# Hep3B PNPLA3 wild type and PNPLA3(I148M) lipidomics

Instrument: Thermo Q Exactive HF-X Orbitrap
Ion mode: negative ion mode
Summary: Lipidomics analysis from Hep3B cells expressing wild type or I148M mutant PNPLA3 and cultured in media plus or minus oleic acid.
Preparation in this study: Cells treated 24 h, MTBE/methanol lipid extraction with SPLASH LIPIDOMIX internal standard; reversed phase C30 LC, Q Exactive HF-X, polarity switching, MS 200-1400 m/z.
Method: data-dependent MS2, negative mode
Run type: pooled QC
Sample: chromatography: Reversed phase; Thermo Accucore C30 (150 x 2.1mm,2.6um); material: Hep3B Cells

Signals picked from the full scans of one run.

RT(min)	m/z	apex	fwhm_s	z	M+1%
8.59	214.714	1.9e4	0	-	-
8.59	920.596	1.7e4	5	-	-
8.59	225.897	1.5e4	2	-	-
8.61	302.832	1.5e4	4	-	-
8.62	718.575	1.4e4	8	-	-
8.62	294.953	1.4e4	12	-	-
8.64	762.549	3.0e4	6	-	-
8.64	717.471	2.3e4	6	-	-
8.65	420.906	1.4e4	4	-	-
8.66	708.461	7.0e4	6	1	52
8.66	446.376	2.6e4	6	-	-
8.66	815.562	1.5e4	6	-	-
8.66	761.545	5.1e4	8	-	-
8.68	805.487	2.1e4	5	-	-
8.68	209.004	1.6e4	5	-	-
8.68	414.889	1.4e4	4	-	-
8.69	780.519	1.5e4	3	-	-
8.71	747.502	1.8e4	9	-	-
8.72	302.828	1.9e4	5	-	-
8.72	207.931	1.4e4	3	-	-
8.72	763.604	1.7e4	3	-	-
8.72	308.998	1.7e4	3	-	-
8.73	693.471	2.1e4	4	-	-
8.73	206.988	1.7e4	3	-	-
8.73	331.000	1.5e4	7	-	-
8.73	869.534	8.0e4	4	-	-
8.73	214.685	4.7e4	3	-	-
8.73	890.516	1.9e4	8	-	-
8.73	691.555	1.8e4	3	-	-
8.73	520.910	1.6e4	8	-	-
8.73	743.487	2.9e4	6	-	-
8.73	825.539	1.6e4	2	-	-
8.74	872.545	2.5e4	6	-	-
8.74	514.893	1.9e4	2	-	-
8.74	1065.993	1.7e4	6	-	-
8.74	870.537	4.4e4	5	-	-
8.74	219.983	2.2e4	7	-	-
8.74	299.919	1.6e4	5	-	-
8.74	262.976	1.5e4	2	-	-
8.74	259.001	1.5e4	4	-	-
8.74	288.936	1.4e4	6	-	-
8.75	762.508	1.9e4	6	-	-
8.76	239.128	2.1e4	7	-	-
8.76	702.587	2.5e4	4	-	-
8.76	744.489	1.9e4	4	-	-
8.77	770.574	2.7e4	4	-	-
8.78	861.491	3.3e4	4	-	-
8.78	824.535	8.0e4	14	-	-
8.78	610.445	3.0e4	8	-	-
8.78	485.000	2.2e4	6	-	-
8.78	860.589	1.8e4	4	-	-
8.79	842.553	2.5e4	3	-	-
8.80	549.416	8.0e4	4	1	47
8.80	239.059	4.0e4	10	-	-
8.80	773.516	3.0e4	8	-	-
8.80	1167.700	6.1e4	3	1	60
8.81	220.877	2.2e4	7	-	-
8.81	239.990	2.0e4	7	-	-
8.83	302.833	5.4e4	5	-	-
8.83	820.476	3.5e4	4	-	-
8.83	293.176	2.4e4	7	-	-
8.83	343.995	2.3e4	2	-	-
8.83	1066.652	1.1e5	5	1	57
8.83	311.168	3.7e4	10	-	-
8.84	230.986	4.0e4	4	-	-
8.84	770.574	3.5e4	8	-	-
8.86	484.999	3.6e4	2	-	-
8.86	223.028	3.1e4	2	-	-
8.86	725.642	3.3e4	3	-	-
8.86	802.465	3.0e4	1	-	-
8.86	820.567	3.8e4	6	-	-
8.88	212.999	4.6e4	6	-	-
8.89	302.829	6.4e4	3	-	-
8.89	859.587	5.0e4	7	-	-
8.89	293.176	3.7e4	3	-	-
8.90	949.476	5.3e4	4	-	-
8.90	214.689	1.1e5	3	-	-
8.90	325.184	4.5e4	9	-	-
8.90	294.982	4.4e4	8	-	-
8.90	773.516	3.4e4	4	-	-
8.91	701.584	5.4e4	18	-	-
8.91	762.601	4.5e4	9	-	-
8.92	769.571	8.7e4	12	-	-
8.92	329.047	5.2e4	8	-	-
8.93	222.878	4.6e4	3	-	-
8.94	955.492	1.2e5	9	-	-
8.94	793.628	8.9e4	2	-	-
8.94	1023.479	6.9e4	5	-	-
8.94	1091.466	4.4e4	3	-	-
8.95	302.832	8.5e4	6	-	-
8.95	299.919	6.3e4	2	-	-
8.95	746.613	7.9e4	13	-	-
8.96	956.496	7.6e4	6	-	-
8.96	735.582	3.9e4	5	-	-
8.96	787.522	8.0e4	5	-	-
8.96	904.600	6.8e4	5	-	-
8.96	812.725	6.5e4	6	-	-
8.96	743.486	5.3e4	6	-	-
8.97	375.052	5.8e4	12	-	-
8.98	820.567	7.8e4	3	-	-
